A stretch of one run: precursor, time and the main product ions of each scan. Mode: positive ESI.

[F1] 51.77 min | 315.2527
227.061 <1970>  226.046 <5459>  203.170 <9424>  185.162 <3564>  149.013 <5610>  139.063 <10000>  121.150 <6440>  97.107 <2493>  91.973 <4797>  90.991 <6987>
81.102 <3403>  71.043 <3408>  56.950 <3740>  54.912 <4270>

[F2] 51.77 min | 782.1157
584.903 <612>  552.983 <1744>  525.892 <637>  510.966 <634>  426.833 <360>  184.100 <10000>

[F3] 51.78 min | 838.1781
624.665 <1040>  597.341 <993>  585.113 <4253>  566.985 <1104>  552.968 <10000>  525.920 <1995>  524.790 <2568>  510.867 <2722>  483.856 <1782>  468.796 <1429>
441.809 <1414>  384.692 <1954>  183.888 <7354>  101.851 <3416>

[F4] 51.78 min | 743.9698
623.000 <9277>  622.641 <2803>  622.102 <3179>  580.866 <2917>  540.936 <9858>  539.756 <3950>  514.178 <2952>  513.693 <10000>  498.804 <6553>  497.795 <2852>
456.700 <8008>  429.697 <3845>  401.924 <3569>  286.201 <8716>

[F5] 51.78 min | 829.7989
770.102 <336>  646.396 <381>  570.615 <10000>  523.520 <2493>  523.215 <514>  299.173 <347>  272.261 <617>  184.037 <2620>  95.062 <746>  86.008 <302>
80.977 <393>

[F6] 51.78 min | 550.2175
510.978 <2238>  468.863 <5293>  426.792 <10000>  385.009 <4888>  372.152 <574>  371.241 <466>  357.028 <1277>  240.993 <490>  240.099 <1011>  238.974 <894>
226.927 <490>  223.116 <727>  222.131 <807>  221.070 <762>

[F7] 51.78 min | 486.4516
401.781 <551>  391.651 <322>  374.763 <923>  316.879 <482>  292.147 <740>  245.107 <792>  227.014 <636>  169.093 <331>  102.139 <5869>  95.008 <736>
90.001 <373>  88.105 <9272>  59.988 <10000>  58.967 <2786>

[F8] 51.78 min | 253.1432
225.144 <1621>  207.184 <1404>  197.142 <9375>  193.149 <1564>  179.057 <2656>  140.991 <3665>  123.066 <1991>  106.987 <2449>  98.933 <10000>  95.098 <2839>
84.942 <1531>  69.000 <2844>  58.930 <1805>  57.016 <5352>

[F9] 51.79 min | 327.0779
310.063 <304>  239.051 <10000>  234.108 <1157>  226.931 <594>  225.057 <2573>  221.068 <7754>  175.056 <372>  99.070 <1135>  90.940 <696>  85.059 <326>
72.967 <406>

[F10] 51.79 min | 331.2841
313.351 <916>  271.022 <1414>  229.053 <869>  149.055 <1450>  98.976 <10000>  95.059 <1205>  91.980 <697>  91.080 <1844>  85.003 <992>  82.957 <933>
73.011 <992>  70.955 <1909>  56.944 <2026>  54.904 <676>

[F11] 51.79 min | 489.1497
471.276 <1445>  452.677 <1654>  418.955 <5464>  415.512 <1691>  411.145 <10000>  401.302 <1282>  400.891 <2926>  148.913 <3117>  123.003 <7072>  105.081 <7176>
102.135 <2161>  90.991 <1597>  88.933 <1268>  74.022 <2563>

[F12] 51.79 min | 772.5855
507.761 <369>  369.117 <671>  313.132 <415>  299.072 <1102>  295.008 <702>  239.068 <2225>  227.122 <670>  224.869 <964>  221.179 <1707>  184.012 <10000>
166.836 <462>  149.132 <900>  86.060 <389>

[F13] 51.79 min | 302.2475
213.059 <1425>  141.020 <677>  99.079 <10000>  56.974 <630>  54.931 <707>

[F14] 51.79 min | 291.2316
273.269 <2000>  248.952 <1043>  233.017 <946>  231.146 <1495>  213.132 <970>  197.028 <3700>  122.938 <1374>  121.029 <10000>  105.050 <839>  97.085 <759>
81.093 <806>  69.091 <1082>  59.050 <1779>  56.984 <4813>

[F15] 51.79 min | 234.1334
217.188 <677>  179.102 <9531>  175.110 <316>  151.079 <425>  149.090 <344>  123.110 <662>  119.101 <343>  118.089 <1074>  109.088 <470>  101.128 <497>
95.075 <621>  56.931 <10000>

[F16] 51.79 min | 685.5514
570.566 <10000>  570.225 <753>  430.051 <1048>  429.091 <1095>  360.137 <1194>  359.236 <793>  358.863 <1425>  355.705 <740>  299.070 <909>  296.029 <589>
226.061 <821>  224.972 <1248>  221.951 <625>  221.154 <927>

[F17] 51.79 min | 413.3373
357.948 <1252>  357.422 <3054>  354.832 <952>  273.087 <611>  267.128 <1022>  114.918 <1523>  111.023 <1270>  108.978 <854>  107.100 <673>  102.125 <10000>
101.130 <606>  85.028 <1177>  70.971 <1545>  57.012 <836>

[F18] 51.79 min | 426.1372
408.980 <955>  384.462 <764>  383.821 <3003>  383.425 <3267>  370.079 <2136>  356.103 <10000>  349.105 <1401>  270.964 <3396>  228.913 <3599>  210.931 <875>
102.100 <1262>  101.092 <3850>  88.002 <1310>  58.954 <773>

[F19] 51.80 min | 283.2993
142.151 <10000>  88.087 <3848>  57.035 <312>  54.917 <1088>

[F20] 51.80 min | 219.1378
174.048 <1975>  155.991 <5405>  155.004 <1886>  129.080 <1069>  112.063 <4290>  111.058 <2478>  102.116 <1161>  101.100 <2024>  100.107 <10000>  84.085 <1302>
83.031 <1080>  68.993 <950>  55.960 <906>  55.001 <1769>

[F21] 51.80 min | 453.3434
435.420 <10000>  417.812 <338>  407.250 <408>  359.158 <610>  336.255 <1545>  335.330 <554>  226.146 <1295>  210.114 <1203>  209.024 <2410>  184.150 <336>
133.052 <923>  102.005 <4441>  100.072 <348>  69.077 <343>

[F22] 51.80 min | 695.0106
555.977 <2703>  529.038 <865>  528.703 <1293>  513.941 <1498>  402.750 <857>  369.024 <4958>  312.982 <883>  298.970 <6211>  295.171 <4348>  239.066 <10000>
225.037 <8315>  221.091 <6104>  167.010 <2478>  149.066 <2744>

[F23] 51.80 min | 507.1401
481.781 <1093>  465.874 <871>  465.051 <822>  431.063 <1206>  423.892 <1512>  412.429 <1152>  412.027 <1716>  410.994 <919>  381.961 <2261>  353.815 <2634>
353.436 <1157>  352.898 <1110>  124.064 <2617>  123.015 <10000>

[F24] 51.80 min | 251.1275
232.959 <481>  194.993 <376>  162.902 <401>  152.924 <546>  148.993 <2737>  121.147 <373>  119.999 <928>  109.052 <359>  105.019 <382>  99.019 <2094>
95.032 <1075>  81.108 <310>  58.979 <10000>  56.949 <1444>

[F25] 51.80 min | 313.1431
227.040 <2625>  226.024 <3721>  203.096 <8945>  185.075 <2397>  151.012 <3162>  149.087 <6724>  139.030 <10000>  121.053 <6885>  92.057 <5317>  90.958 <6602>
81.053 <3347>  70.984 <3318>  56.977 <3582>  54.967 <2673>

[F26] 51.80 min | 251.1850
235.223 <10000>  234.239 <2166>  224.251 <2646>  196.122 <7075>  191.073 <2169>  150.041 <2131>  149.092 <1650>  120.935 <2374>  101.019 <3770>  98.925 <2296>
87.986 <1986>  59.959 <2859>  59.015 <7080>  57.082 <5942>

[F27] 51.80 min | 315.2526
260.095 <3042>  227.151 <3179>  216.157 <5537>  204.114 <6777>  203.161 <7798>  140.110 <9497>  139.093 <7822>  111.074 <3345>  102.139 <5859>  92.039 <5586>
81.058 <3728>  71.025 <4565>  57.040 <10000>  54.925 <4541>

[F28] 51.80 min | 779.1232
718.943 <3381>  594.946 <1641>  581.946 <6177>  566.970 <1790>  554.903 <1899>  549.963 <7485>  545.808 <2365>  517.984 <2673>  513.953 <2424>  471.946 <2151>
387.197 <1724>  108.977 <1652>  102.052 <6245>  88.065 <10000>

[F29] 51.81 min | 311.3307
239.044 <10000>  226.961 <367>  225.044 <3967>  221.028 <8716>  111.053 <323>  91.050 <1820>  82.897 <319>  73.056 <2347>  71.024 <488>  69.012 <532>
57.015 <710>

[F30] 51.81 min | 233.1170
215.054 <6185>  205.023 <1755>  178.060 <2118>  177.155 <4207>  173.129 <3895>  163.033 <3986>  131.072 <1835>  121.037 <4026>  119.089 <2171>  105.007 <3341>
101.041 <2559>  93.075 <1821>  81.085 <1861>  56.944 <10000>

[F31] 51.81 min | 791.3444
775.376 <814>  774.103 <1556>  683.403 <575>  651.583 <2803>  581.120 <1625>  549.361 <926>  548.621 <666>  521.671 <746>  506.852 <1054>  315.384 <6206>
314.366 <3574>  184.041 <10000>  121.041 <1571>  102.099 <6035>

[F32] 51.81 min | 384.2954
357.117 <1635>  349.307 <1161>  338.259 <1902>  212.204 <1381>  198.024 <1176>  117.130 <3523>  102.116 <5439>  97.016 <1572>  95.021 <1603>  88.043 <3086>
83.053 <1246>  68.982 <2502>  58.915 <10000>  56.902 <2734>

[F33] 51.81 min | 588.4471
570.634 <1372>  554.142 <523>  553.428 <1218>  476.336 <916>  356.403 <578>  299.285 <878>  283.825 <515>  254.229 <657>  185.218 <530>  142.107 <465>
133.142 <618>  102.116 <2290>  88.099 <10000>  76.020 <520>

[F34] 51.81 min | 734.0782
716.783 <1606>  541.929 <1801>  525.350 <1625>  511.710 <2959>  510.947 <5752>  509.850 <1917>  507.921 <3140>  423.783 <2136>  398.871 <2133>  381.792 <1770>
366.957 <1678>  184.037 <10000>  88.087 <4031>  74.063 <2742>

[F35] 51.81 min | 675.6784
583.966 <1655>  552.022 <9492>  524.911 <4570>  509.922 <7354>  482.926 <3101>  467.838 <6606>  440.789 <2805>  425.833 <6504>  398.723 <2142>  383.741 <6709>
369.389 <10000>  355.737 <3049>  184.043 <4395>  161.112 <1361>

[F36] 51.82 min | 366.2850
349.345 <1213>  331.390 <2681>  306.020 <1039>  157.140 <1831>  103.014 <1075>  102.057 <1429>  100.974 <6860>  97.078 <2678>  88.055 <10000>  83.116 <2313>
81.041 <1021>  68.906 <1021>  58.931 <3086>  56.905 <4731>

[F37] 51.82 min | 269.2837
213.058 <420>  111.052 <358>  99.095 <10000>  97.079 <600>  95.087 <354>  83.051 <491>  81.018 <387>  71.005 <475>  68.983 <709>  56.999 <1384>
54.909 <2910>

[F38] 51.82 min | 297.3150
283.096 <1113>  228.962 <1469>  227.042 <10000>  226.016 <1475>  225.090 <3618>  91.051 <2469>  83.081 <1020>  81.023 <1692>  74.956 <912>  73.085 <2389>
70.969 <1227>  69.010 <1688>  57.020 <2725>  54.969 <1482>

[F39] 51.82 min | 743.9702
687.951 <1072>  623.858 <2372>  587.651 <862>  541.964 <3469>  514.848 <1797>  512.857 <1440>  499.868 <1259>  457.781 <1484>  456.766 <1362>  414.807 <1685>
359.024 <2410>  356.943 <892>  184.070 <10000>  88.049 <4871>

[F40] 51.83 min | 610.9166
542.771 <897>  514.912 <711>  510.811 <949>  472.657 <742>  426.826 <1272>  356.015 <10000>  354.987 <4519>  299.955 <1506>  299.082 <2245>  284.968 <1146>
240.068 <1035>  239.114 <891>  221.104 <1065>  148.997 <1130>

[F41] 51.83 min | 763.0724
745.399 <1676>  729.569 <3870>  717.288 <1669>  692.384 <2126>  569.251 <1674>  482.915 <3528>  467.735 <1654>  442.253 <2197>  385.123 <2090>  370.791 <1901>
286.279 <1917>  184.041 <2971>  103.086 <1880>  88.114 <10000>

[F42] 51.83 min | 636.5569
601.637 <5410>  539.016 <7524>  512.877 <8369>  511.720 <4956>  498.713 <5615>  496.908 <4885>  485.803 <6538>  470.929 <4844>  469.802 <4016>  442.668 <6006>
428.811 <6929>  427.923 <4302>  400.808 <10000>  337.197 <4016>

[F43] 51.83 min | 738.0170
594.453 <648>  586.251 <646>  585.924 <1048>  554.146 <1545>  553.795 <1689>  526.850 <1252>  512.101 <911>  498.976 <952>  470.035 <1335>  468.779 <656>
427.735 <851>  184.110 <673>  102.087 <10000>  88.119 <1864>

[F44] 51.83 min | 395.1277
377.148 <1653>  353.086 <1042>  351.198 <1045>  301.267 <3264>  224.973 <8198>  224.232 <1449>  209.075 <1125>  197.021 <2232>  165.090 <996>  120.981 <10000>
87.047 <1105>  83.059 <1109>  71.056 <1683>  56.986 <2107>

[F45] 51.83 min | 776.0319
716.031 <4739>  606.019 <2585>  578.954 <4038>  552.984 <1497>  542.882 <4131>  526.907 <1770>  514.670 <3308>  510.922 <10000>  483.940 <1694>  468.926 <5684>
441.822 <2727>  426.813 <4990>  385.039 <2585>  384.671 <1609>

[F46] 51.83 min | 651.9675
584.034 <2458>  551.991 <10000>  524.928 <4192>  510.005 <3694>  482.950 <2681>  467.806 <4468>  440.935 <807>  425.787 <2581>  399.935 <1309>  399.175 <704>
398.750 <847>  383.809 <2201>  355.660 <1940>  264.321 <615>

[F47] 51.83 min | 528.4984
184.079 <1115>  104.093 <1200>  103.076 <2013>  102.135 <10000>

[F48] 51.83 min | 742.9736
742.981 <7749>  619.879 <10000>  577.901 <1929>  538.548 <1833>  537.974 <9761>  524.853 <1726>  510.829 <9106>  495.924 <4475>  495.600 <4023>  483.553 <1809>
468.721 <2869>  453.682 <2773>  411.832 <2405>  399.727 <2271>

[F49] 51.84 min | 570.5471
272.202 <3039>  254.217 <2598>  225.195 <7275>  135.037 <4080>  123.073 <2692>  121.144 <3372>  109.050 <4370>  102.060 <2491>  97.116 <3957>  95.111 <10000>
82.999 <5574>  80.992 <8852>  70.994 <5427>  69.069 <3482>

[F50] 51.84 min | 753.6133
570.726 <368>  570.331 <307>  186.070 <1188>  185.057 <2446>  184.067 <10000>  86.094 <879>

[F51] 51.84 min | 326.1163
308.348 <462>  284.039 <636>  265.992 <316>  241.968 <10000>  183.154 <351>  165.022 <334>  121.113 <733>  88.062 <823>  85.102 <356>  70.961 <514>
59.026 <2700>  56.979 <1335>

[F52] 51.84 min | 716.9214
606.926 <5864>  579.928 <5107>  564.959 <3621>  543.845 <5088>  522.747 <3931>  515.907 <4067>  511.962 <4351>  494.976 <4553>  469.868 <7144>  441.792 <3945>
427.745 <10000>  426.854 <3931>  400.667 <3853>  385.817 <6528>

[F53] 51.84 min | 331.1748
313.330 <651>  149.063 <562>  117.056 <1060>  109.051 <670>  108.055 <642>  99.024 <10000>  90.970 <925>  85.097 <663>  83.052 <753>  81.027 <1137>
72.989 <723>  71.063 <970>  57.010 <1647>  54.907 <919>

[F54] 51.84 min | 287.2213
269.198 <1431>  227.016 <1400>  161.090 <1741>  147.166 <1210>  117.057 <1254>  111.123 <2817>  98.974 <10000>  95.123 <1143>  83.078 <1298>  81.001 <1250>
73.008 <1333>  68.994 <2954>  56.991 <1084>  54.977 <2598>

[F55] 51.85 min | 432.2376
414.352 <566>  413.929 <620>  361.879 <1182>  360.962 <922>  356.377 <672>  319.182 <688>  135.066 <2297>  133.050 <515>  129.011 <762>  119.112 <10000>
91.077 <1056>  88.040 <549>  84.975 <452>  73.974 <516>

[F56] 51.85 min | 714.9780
697.128 <2991>  604.959 <3728>  577.871 <5996>  562.770 <3020>  541.918 <2991>  513.773 <4551>  509.902 <7676>  482.936 <3521>  467.758 <6318>  425.692 <10000>
398.720 <3948>  384.070 <2563>  383.667 <4287>  355.689 <3591>

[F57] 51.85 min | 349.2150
237.214 <323>  228.964 <476>  149.017 <674>  147.037 <3323>  102.102 <10000>  99.120 <541>  88.869 <548>  88.099 <3022>  84.984 <319>  57.008 <1221>

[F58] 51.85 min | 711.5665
596.005 <994>  570.932 <3733>  570.594 <10000>  497.320 <717>  464.826 <656>  401.969 <569>  394.326 <660>  328.006 <742>  323.046 <735>  284.979 <599>
204.194 <785>  125.038 <741>  87.897 <574>  84.961 <613>

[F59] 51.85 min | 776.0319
718.178 <2852>  717.788 <3523>  608.048 <5376>  580.977 <6284>  555.105 <3743>  544.862 <5601>  516.862 <3115>  513.063 <10000>  485.872 <3674>  471.150 <3635>
470.809 <7324>  428.838 <4766>  358.857 <2803>  102.111 <9946>

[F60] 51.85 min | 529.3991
511.525 <760>  184.066 <1702>  104.142 <1993>  103.143 <2402>  102.082 <10000>  88.050 <476>

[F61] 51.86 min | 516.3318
499.359 <317>  451.436 <356>  355.257 <1257>  121.098 <356>  119.144 <905>  102.116 <10000>  89.106 <1344>  88.087 <4990>

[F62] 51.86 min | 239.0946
225.167 <2267>  221.958 <10000>  212.045 <3542>  103.040 <4600>  102.138 <4539>  97.073 <1871>  89.014 <2327>  80.961 <3647>  74.029 <2446>  72.925 <3250>
68.990 <2961>  58.980 <3462>  56.938 <2444>  44.916 <4180>

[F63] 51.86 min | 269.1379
228.061 <768>  214.033 <474>  209.949 <427>  196.862 <414>  168.109 <382>  158.196 <2101>  139.041 <406>  108.908 <381>  100.018 <3840>  99.068 <10000>
81.060 <898>  71.092 <1310>  56.971 <2834>  55.915 <1246>

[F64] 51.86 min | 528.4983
512.814 <356>  512.439 <535>  501.139 <700>  495.239 <509>  369.320 <891>  238.903 <522>  233.195 <414>  184.041 <2074>  133.126 <350>  103.068 <4751>
102.102 <10000>

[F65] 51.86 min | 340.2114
322.237 <2842>  249.217 <6331>  221.238 <3496>  213.075 <4058>  210.074 <3063>  193.093 <5334>  176.873 <2889>  165.065 <4394>  149.156 <3186>  111.032 <3139>
100.011 <4266>  88.080 <4722>  70.942 <3637>  56.966 <10000>

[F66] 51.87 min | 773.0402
540.025 <4014>  511.938 <2695>  507.730 <4429>  466.002 <3455>  423.804 <3342>  381.708 <4500>  369.163 <2629>  295.053 <4194>  238.979 <6753>  225.163 <10000>
222.030 <2629>  221.111 <3931>  184.084 <3516>  148.936 <3562>

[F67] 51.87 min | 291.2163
273.080 <1561>  248.962 <1996>  230.864 <995>  213.113 <2056>  197.079 <4070>  179.080 <978>  175.038 <1434>  123.023 <1815>  121.061 <10000>  109.035 <1653>
105.011 <2664>  81.056 <1043>  58.927 <1849>  56.974 <4946>

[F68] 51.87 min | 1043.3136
668.153 <2900>  558.053 <2052>  552.884 <10000>  549.781 <2096>  525.798 <5273>  525.080 <2112>  510.836 <4055>  468.980 <6157>  468.411 <2715>  462.067 <2229>
426.871 <6655>  399.736 <3091>  384.704 <4158>  356.905 <3428>

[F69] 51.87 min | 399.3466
358.771 <6523>  357.923 <3337>  357.036 <5913>  295.140 <3787>  277.162 <4641>  267.053 <10000>  249.224 <8101>  239.058 <5688>  221.032 <3936>  111.039 <4150>
102.059 <7046>  101.054 <6357>  71.076 <4753>  56.997 <7568>

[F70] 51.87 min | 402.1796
314.083 <2378>  299.993 <4292>  296.170 <10000>  295.074 <3696>  240.011 <8525>  239.096 <5317>  226.052 <9609>  225.005 <9873>  222.015 <5552>  221.122 <4868>
171.110 <2328>  167.049 <3420>  100.066 <2729>  99.072 <8340>

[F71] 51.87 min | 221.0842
209.026 <468>  177.020 <812>  149.077 <10000>  139.067 <319>  121.050 <501>  107.103 <319>  92.986 <1400>  92.048 <502>  91.017 <2115>  75.050 <1208>
72.976 <2444>  56.949 <309>

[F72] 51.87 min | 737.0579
659.001 <1769>  619.821 <1503>  584.966 <3340>  552.958 <6230>  525.873 <4714>  511.122 <1197>  510.804 <4109>  469.021 <2986>  426.906 <2026>  400.671 <1764>
384.698 <3083>  356.992 <1261>  102.132 <10000>  88.099 <1206>

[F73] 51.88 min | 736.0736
658.109 <3384>  583.908 <2471>  553.157 <1997>  551.987 <7388>  525.060 <2094>  524.753 <4946>  523.912 <2460>  511.752 <1908>  510.387 <3479>  467.993 <10000>
425.814 <4839>  399.198 <2334>  383.757 <7222>  88.044 <9951>

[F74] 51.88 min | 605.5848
570.556 <10000>  430.778 <1097>  346.396 <7619>  299.246 <8448>  298.860 <1111>  265.270 <1786>  123.085 <1131>  109.111 <1535>  97.125 <1786>  95.114 <3586>
83.090 <987>  71.071 <1608>  68.987 <1070>  66.974 <926>

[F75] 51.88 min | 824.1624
679.153 <874>  584.925 <4421>  557.942 <947>  553.032 <10000>  525.902 <1192>  525.580 <1927>  499.655 <1086>  468.810 <2639>  468.355 <874>  426.748 <2466>
384.704 <1270>  183.909 <936>  102.138 <3926>  88.067 <6924>

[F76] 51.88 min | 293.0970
209.130 <392>  196.982 <1023>  193.053 <444>  191.014 <398>  149.020 <1692>  123.003 <5278>  109.116 <798>  101.069 <10000>  97.109 <583>  94.999 <610>
83.037 <450>  69.065 <797>  58.913 <846>  56.901 <707>

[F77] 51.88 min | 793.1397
775.054 <1903>  652.588 <1156>  581.923 <1103>  539.788 <973>  496.745 <887>  466.177 <1065>  419.020 <898>  406.733 <958>  368.397 <975>  332.153 <887>
210.147 <883>  123.080 <1063>  121.147 <1235>  102.142 <10000>

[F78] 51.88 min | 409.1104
391.449 <552>  356.921 <661>  354.661 <554>  353.174 <709>  352.824 <831>  348.993 <838>  297.182 <620>  289.065 <668>  270.948 <8726>  231.082 <540>
229.048 <10000>  123.060 <441>  102.093 <567>  81.077 <595>

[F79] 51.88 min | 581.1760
549.962 <1573>  508.224 <2356>  507.857 <4548>  465.777 <5542>  438.705 <1685>  423.704 <10000>  412.131 <7793>  411.107 <3169>  397.650 <1710>  396.780 <2028>
381.944 <6558>  354.082 <2766>  198.160 <3313>  197.084 <3252>

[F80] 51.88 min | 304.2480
287.227 <315>  215.072 <870>  188.001 <311>  116.980 <317>  113.068 <1759>  111.088 <10000>  98.999 <1533>  81.028 <362>  71.074 <451>  68.955 <4155>
54.909 <586>

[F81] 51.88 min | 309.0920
309.095 <2368>  220.919 <311>  213.165 <461>  175.029 <403>  141.019 <363>  123.041 <2335>  116.985 <785>  69.075 <301>  58.953 <10000>  56.906 <1128>

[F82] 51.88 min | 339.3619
322.291 <3315>  304.260 <3661>  135.140 <3007>  121.075 <2536>  111.069 <4668>  109.030 <3535>  95.089 <3554>  85.005 <2973>  84.009 <2472>  83.052 <10000>
71.084 <4438>  69.058 <4395>  56.951 <9480>  54.969 <2434>

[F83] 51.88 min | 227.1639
83.094 <5327>  72.955 <1914>  56.995 <317>  54.979 <10000>

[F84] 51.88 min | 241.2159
223.057 <7707>  213.044 <2621>  157.032 <2736>  120.980 <3658>  111.108 <4352>  99.095 <3071>  97.077 <4557>  95.104 <5868>  85.092 <4249>  82.968 <9149>
81.010 <2444>  69.016 <10000>  56.969 <6401>  54.958 <4430>

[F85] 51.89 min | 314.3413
225.871 <363>  225.094 <8354>  153.028 <424>  149.957 <3865>  148.984 <4263>  99.078 <806>  92.012 <6274>  91.096 <10000>  80.922 <3782>  79.070 <392>
57.005 <602>  54.913 <6909>

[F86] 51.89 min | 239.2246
221.121 <10000>  183.025 <723>  161.103 <796>  149.103 <863>  109.022 <963>  105.101 <3551>  97.134 <789>  95.057 <1152>  91.021 <5885>  89.095 <1782>
85.100 <775>  81.016 <836>  55.014 <816>  44.978 <3168>

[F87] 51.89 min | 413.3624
357.988 <1562>  277.076 <687>  257.000 <781>  221.258 <796>  129.008 <1016>  110.999 <2289>  102.109 <10000>  100.990 <695>  85.068 <1054>  83.078 <631>
73.941 <965>  71.049 <983>  58.956 <1205>  57.001 <1294>

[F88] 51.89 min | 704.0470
661.849 <4221>  626.154 <5293>  619.768 <2979>  553.052 <8672>  526.109 <3923>  510.918 <5625>  498.974 <3284>  469.042 <2399>  453.882 <4219>  426.484 <5684>
400.791 <2998>  399.803 <4602>  384.730 <2527>  184.147 <10000>

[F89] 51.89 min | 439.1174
421.276 <2305>  396.789 <3032>  383.237 <10000>  379.013 <1062>  368.841 <3020>  354.832 <4992>  354.397 <5024>  344.963 <2212>  327.118 <9066>  241.076 <1959>
121.016 <2301>  102.097 <7689>  88.123 <3519>  74.048 <1091>

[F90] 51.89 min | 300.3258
283.897 <2178>  281.883 <2639>  254.851 <1847>  240.138 <3396>  239.772 <1925>  222.012 <2065>  159.079 <2101>  95.000 <1819>  88.930 <2260>  84.985 <1938>
83.038 <3257>  81.022 <3011>  71.026 <4521>  56.974 <10000>

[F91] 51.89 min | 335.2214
317.800 <731>  317.257 <1325>  316.903 <826>  275.142 <1407>  241.054 <2738>  164.988 <1014>  149.006 <9742>  142.141 <1754>  121.006 <5884>  88.076 <10000>
85.072 <2818>  70.978 <1183>  69.949 <1200>  56.940 <2218>

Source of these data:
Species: Homo sapiens
Acquired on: Orbitrap Eclipse
Study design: Lipidomics of NIST SRM 1950 reference plasma was used to test a capillary LC/nanoelectrospray method on an Orbitrap Tribrid instrument. MS/MS acquisition in the Orbitrap analyzer was compared with acquisition in the quadrupole linear ion trap (QLT), each in triplicate.
Sample: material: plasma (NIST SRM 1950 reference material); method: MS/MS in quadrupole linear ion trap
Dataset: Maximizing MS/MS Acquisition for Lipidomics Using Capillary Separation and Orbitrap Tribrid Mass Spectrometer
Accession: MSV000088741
